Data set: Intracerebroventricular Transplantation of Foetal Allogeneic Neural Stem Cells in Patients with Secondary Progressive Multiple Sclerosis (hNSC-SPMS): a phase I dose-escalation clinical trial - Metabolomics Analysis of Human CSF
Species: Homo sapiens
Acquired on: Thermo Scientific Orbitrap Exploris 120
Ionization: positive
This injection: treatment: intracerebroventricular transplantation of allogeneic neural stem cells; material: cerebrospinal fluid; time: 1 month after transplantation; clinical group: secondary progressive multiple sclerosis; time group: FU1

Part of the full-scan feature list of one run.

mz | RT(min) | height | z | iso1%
715.364 | 0.63 | 1.4e5 | 2 | 93
203.223 | 0.63 | 1.4e5 | - | -
636.148 | 0.63 | 1.2e5 | - | -
334.915 | 0.63 | 1.2e5 | - | -
402.903 | 0.63 | 9.7e4 | - | -
288.922 | 0.64 | 7.8e5 | - | -
952.819 | 0.64 | 7.5e5 | 1 | 37
623.879 | 0.64 | 6.1e5 | 2 | 40
692.368 | 0.64 | 5.4e5 | 2 | 83
733.848 | 0.64 | 5.4e5 | 1 | 24
146.165 | 0.64 | 4.8e5 | - | -
304.894 | 0.64 | 4.8e5 | - | -
835.829 | 0.64 | 4.5e5 | - | -
365.193 | 0.64 | 4.1e5 | 1 | 26
658.374 | 0.64 | 4.1e5 | - | -
321.240 | 0.64 | 3.6e5 | - | -
628.859 | 0.64 | 3.2e5 | - | -
850.838 | 0.64 | 2.8e5 | 2 | 73
964.318 | 0.64 | 2.7e5 | 2 | 73
665.861 | 0.64 | 2.6e5 | - | -
832.820 | 0.64 | 2.2e5 | - | -
508.857 | 0.64 | 2.2e5 | - | -
589.885 | 0.64 | 2.0e5 | - | -
646.875 | 0.64 | 1.9e5 | - | -
741.835 | 0.64 | 1.6e5 | - | -
900.808 | 0.64 | 1.6e5 | - | -
673.847 | 0.64 | 1.6e5 | - | -
120.987 | 0.64 | 1.6e5 | - | -
156.042 | 0.64 | 1.4e5 | - | -
656.889 | 0.64 | 1.3e5 | - | -
305.245 | 0.64 | 1.2e5 | - | -
795.351 | 0.64 | 1.1e5 | - | -
810.826 | 0.64 | 1.0e5 | - | -
211.094 | 0.64 | 9.8e4 | - | -
929.823 | 0.64 | 7.9e5 | 1 | 47
846.825 | 0.64 | 7.5e5 | - | -
760.355 | 0.64 | 6.3e5 | 2 | 73
907.328 | 0.64 | 5.3e5 | 2 | 176
963.816 | 0.64 | 5.0e5 | 1 | 40
767.842 | 0.64 | 4.8e5 | 1 | 29
